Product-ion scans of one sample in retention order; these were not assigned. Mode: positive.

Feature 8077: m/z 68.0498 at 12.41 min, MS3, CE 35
50.1376   72.2
50.7558   70.6
51.3566   78.1
51.4633   71.8
55.0317   67.4
55.9582   87.9
57.3179   81.7
57.4085   73.5
62.5197   100.0
62.7075   83.3
64.4978   85.1
65.5760   77.5
65.7027   77.2
66.1940   66.2
66.3633   75.1

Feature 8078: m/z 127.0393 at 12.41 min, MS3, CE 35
54.1682   13.0
75.9328   15.3
80.7869   15.7
109.0269   15.4
127.0386   100.0

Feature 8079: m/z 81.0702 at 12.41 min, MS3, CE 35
58.7145   90.9
77.1198   82.2
79.0542   91.7
81.0706   100.0

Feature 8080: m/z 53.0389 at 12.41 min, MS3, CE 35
52.8363   100.0

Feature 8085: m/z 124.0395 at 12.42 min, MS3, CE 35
64.8122   6.3
78.0341   24.1
80.0498   48.8
80.1952   6.6
96.0441   8.2
124.0392   100.0

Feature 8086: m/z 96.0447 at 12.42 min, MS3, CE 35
78.0341   20.9
96.0444   100.0

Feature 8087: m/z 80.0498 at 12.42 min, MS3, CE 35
53.0388   15.8
71.8481   2.5
80.0498   100.0

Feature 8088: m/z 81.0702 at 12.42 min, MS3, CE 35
53.0390   50.4
65.0389   39.0
79.0544   100.0
81.0705   67.0

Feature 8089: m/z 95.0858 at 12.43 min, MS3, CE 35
51.9150   16.2
55.0543   89.8
55.1136   18.8
67.0546   100.0
93.0702   25.0
95.0864   41.0

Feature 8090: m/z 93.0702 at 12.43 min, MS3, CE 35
51.0232   23.1
52.3531   17.4
56.2971   17.3
72.8386   17.4
77.0388   100.0
89.0405   19.3
91.0546   66.2

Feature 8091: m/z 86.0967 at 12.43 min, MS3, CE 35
50.0809   56.5
51.1846   61.1
51.5040   63.2
52.1407   60.6
53.1888   67.0
55.4657   61.2
56.4526   65.9
56.8076   61.6
63.0370   54.8
66.5770   62.1
71.0081   66.3
72.7262   100.0
77.2811   74.5
78.7510   75.4
79.5831   66.5
81.1399   66.5
81.7614   64.3
82.2372   64.4

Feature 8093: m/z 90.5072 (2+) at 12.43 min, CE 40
57.9351   100.0
72.0811   72.4
74.9379   18.3
76.7205   12.4
94.5403   15.0
97.0105   28.3
99.5128   15.1
115.9644   66.7
116.9722   53.5
133.9747   35.1
143.1886   12.5
163.8181   12.6
178.2744   15.3

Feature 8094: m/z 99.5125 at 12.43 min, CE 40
50.7122   90.8
52.1144   91.3
57.8438   100.0
68.7154   89.7
79.3707   96.9
86.3549   83.0

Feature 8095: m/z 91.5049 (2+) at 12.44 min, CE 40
55.6554   30.2
59.9306   100.0
62.2296   34.5
65.0390   84.7
65.8001   34.0
86.3308   29.8
100.1362   32.7
117.9601   80.5
178.2749   92.1

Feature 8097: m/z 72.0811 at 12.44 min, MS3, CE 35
51.0605   91.8
55.8388   97.9
56.9369   100.0
58.7236   84.4
60.4980   94.8
67.3146   99.9
67.5679   79.8
68.3286   94.8
69.8061   82.9
69.8195   73.3

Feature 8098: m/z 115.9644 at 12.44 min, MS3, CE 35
56.8903   83.7
74.9377   100.0

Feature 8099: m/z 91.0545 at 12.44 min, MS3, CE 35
51.2821   74.3
53.4856   78.0
54.5087   78.0
54.6517   73.0
56.4240   73.7
57.0365   100.0
57.0526   80.5
58.6321   71.5
62.0783   68.9
63.5049   74.6
63.8613   72.1
64.3045   73.3
67.4380   77.1
71.3613   72.5
71.6815   81.3
72.4208   91.2
72.9853   87.5
77.5416   81.2
85.1513   82.2
88.6609   73.2

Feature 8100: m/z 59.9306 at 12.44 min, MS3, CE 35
50.1031   97.4
50.8079   77.5
53.6861   91.4
57.1409   80.8
57.3858   100.0
57.4849   79.9

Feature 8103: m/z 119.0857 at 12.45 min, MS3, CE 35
62.2269   6.5
63.5708   7.1
79.0550   12.4
87.2388   6.8
91.0544   100.0
103.0546   12.6
104.0635   15.0
115.0551   7.9
117.0713   8.5
119.0856   56.7

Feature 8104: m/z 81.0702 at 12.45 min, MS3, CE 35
50.7069   62.9
50.9130   64.9
51.5579   63.8
51.9368   72.9
53.0387   63.3
54.1979   63.2
56.4427   73.6
60.0586   82.3
61.9026   92.8
63.3671   72.5
63.7235   100.0
65.4091   64.4
68.3870   93.3
69.9974   80.7
70.6988   90.0
71.0183   78.2
81.0702   86.1

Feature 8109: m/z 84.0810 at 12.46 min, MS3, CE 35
51.5791   2.7
55.0545   7.1
56.0497   48.8
82.0656   6.9
84.0810   100.0

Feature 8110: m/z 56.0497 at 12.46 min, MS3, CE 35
50.2255   87.7
51.3585   100.0
51.7430   85.2
53.6750   77.3

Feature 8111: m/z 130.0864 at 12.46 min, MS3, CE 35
69.1539   100.0
93.3837   76.6

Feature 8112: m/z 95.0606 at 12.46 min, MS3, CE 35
54.0343   12.1
55.4256   8.7
68.0497   18.8
95.0605   100.0

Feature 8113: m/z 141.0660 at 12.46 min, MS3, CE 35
95.0600   100.0

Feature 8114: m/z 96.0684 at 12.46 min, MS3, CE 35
52.7381   56.2
53.3317   52.2
54.0342   73.9
54.2397   51.5
68.0495   80.4
96.0670   100.0

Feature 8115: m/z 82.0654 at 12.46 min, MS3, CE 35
55.0546   100.0
59.4435   54.9

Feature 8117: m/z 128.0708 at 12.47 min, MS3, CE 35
53.9614   79.2
55.9388   85.2
56.3808   79.3
56.8854   80.8
59.6407   86.3
61.2490   74.4
64.0523   74.5
66.7471   81.5
66.9263   74.6
67.5589   73.9
70.4912   80.8
70.7297   100.0
74.6890   74.2
79.0758   99.6
81.8349   79.9
85.7211   74.4
85.7497   73.1
92.5350   74.6
109.6395   81.1
110.2517   74.9
113.3013   76.4

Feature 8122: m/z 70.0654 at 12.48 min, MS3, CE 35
70.0652   100.0

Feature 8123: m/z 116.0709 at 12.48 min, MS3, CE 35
52.8449   92.6
55.8383   88.0
62.1688   77.6
62.5205   83.4
64.4853   79.0
65.4177   88.5
70.8675   82.1
77.2034   85.3
79.2180   100.0
87.1763   91.6
90.4956   79.8
92.6082   79.2
93.9085   84.8
96.7261   87.5
103.4161   87.5
105.7957   79.7
112.3174   81.5

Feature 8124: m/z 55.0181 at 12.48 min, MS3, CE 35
50.2150   96.6
51.8668   100.0

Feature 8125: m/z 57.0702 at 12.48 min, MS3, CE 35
52.1941   92.0
52.3440   95.1
52.6047   100.0

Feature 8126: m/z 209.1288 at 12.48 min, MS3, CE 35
51.0231   20.5
55.4516   24.7
57.0700   57.9
75.7786   24.6
129.6017   21.1
142.3435   22.1
148.1788   49.9
178.2545   43.0
178.2934   100.0

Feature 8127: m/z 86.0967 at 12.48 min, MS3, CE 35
68.7788   85.6
77.3753   100.0
81.5388   99.7

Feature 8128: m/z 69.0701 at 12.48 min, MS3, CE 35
50.2755   69.7
51.7133   65.4
52.4224   66.5
53.9541   82.2
55.4921   82.0
55.7709   74.7
55.9684   68.4
56.1356   77.8
56.3365   100.0
60.9302   80.4
64.4316   74.0
65.2298   64.5
65.7397   76.4
66.1607   86.2
66.3547   83.7
66.9354   75.2
67.0238   65.6

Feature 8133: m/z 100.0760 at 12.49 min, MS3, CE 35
55.7090   18.1
56.0500   40.7
100.0756   100.0

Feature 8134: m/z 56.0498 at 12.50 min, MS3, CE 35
50.4928   42.9
50.5822   39.5
51.8338   42.0
51.9920   44.6
52.6511   43.6
52.6576   46.5
53.8531   45.2
56.0496   100.0

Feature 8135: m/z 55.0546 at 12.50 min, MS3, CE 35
50.3136   100.0
50.4096   86.8
50.4359   96.4

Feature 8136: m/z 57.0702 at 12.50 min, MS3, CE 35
51.2697   89.0
51.6206   100.0
52.5528   97.7

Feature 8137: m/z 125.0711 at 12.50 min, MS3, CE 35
58.1701   67.6
79.9045   70.2
81.0343   76.1
125.0719   100.0

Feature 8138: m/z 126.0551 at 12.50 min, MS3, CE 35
66.5446   46.9
68.9974   50.8
70.1868   53.3
102.1423   47.5
103.2592   51.1
106.6072   53.3
108.0449   65.4
126.0549   100.0

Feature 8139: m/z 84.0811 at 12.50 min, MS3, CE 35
53.3002   79.4
56.7061   93.5
57.6186   87.2
59.7814   87.6
61.3738   90.9
62.7137   78.8
62.9403   84.9
66.3890   95.1
67.7326   95.4
70.5583   83.7
70.8324   81.4
71.5352   83.9
71.8430   83.1
72.0890   94.6
72.6355   100.0
78.7607   79.5
79.1980   96.4

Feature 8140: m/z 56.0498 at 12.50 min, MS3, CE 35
52.0863   79.6
53.0786   80.6
53.3981   89.4
54.2129   100.0

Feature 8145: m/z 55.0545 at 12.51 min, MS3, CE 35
50.6706   100.0
52.8196   95.8

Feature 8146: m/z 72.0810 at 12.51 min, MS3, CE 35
55.0547   42.8
57.0576   33.5
70.0658   14.9
72.0811   100.0

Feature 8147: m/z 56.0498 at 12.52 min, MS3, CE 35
53.8613   54.9
56.0501   100.0

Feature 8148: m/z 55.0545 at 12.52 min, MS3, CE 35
50.6904   100.0
52.0549   91.8
52.9156   92.5

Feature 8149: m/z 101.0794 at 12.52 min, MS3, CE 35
50.3065   78.7
50.7855   100.0
51.6892   81.8
52.7748   89.1
56.6798   86.8
57.7514   80.0
59.0449   77.5
59.4254   83.8
60.1116   85.4
61.0794   83.7
65.1060   92.9
69.9975   79.1
70.2590   95.6
75.1467   78.4
75.8729   79.0
76.3919   78.0
79.1255   78.4
81.9400   85.3
84.5682   82.6
90.4708   79.0
96.0842   75.8
97.3690   77.6

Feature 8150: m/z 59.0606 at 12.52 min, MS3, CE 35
52.1567   93.3
52.6914   96.2
52.9670   96.7
53.0789   94.3
53.8103   90.3
54.3571   91.7
55.8195   100.0
57.3914   97.4

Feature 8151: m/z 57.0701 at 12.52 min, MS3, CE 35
52.3118   99.9
53.0883   100.0
53.1612   96.1
53.5493   85.4
54.7550   94.4
54.9325   87.5

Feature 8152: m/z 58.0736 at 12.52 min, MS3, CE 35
50.2680   100.0
50.4268   96.7
51.8423   94.7
53.2985   82.4
53.5449   86.1
55.6070   77.6
55.6839   92.0

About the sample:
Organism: Homo sapiens
Mass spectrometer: Thermo Fusion Tribrid Orbitrap
Study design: Untargeted metabolomics of human feces was used to find candidate activators of the aryl hydrocarbon receptor produced by gut microbiota. Feces came from people at risk for cardiovascular disease in a crossover feeding trial with defined diets.
Material: feces
Extract: 80% methanol with 0.1% formic acid
This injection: treatment: defined diet; chromatography: Reversed phase; BEH C18 column (2.1 × 100 mm, 1.7 µm particle size; )
Title: Global profiling for human feces
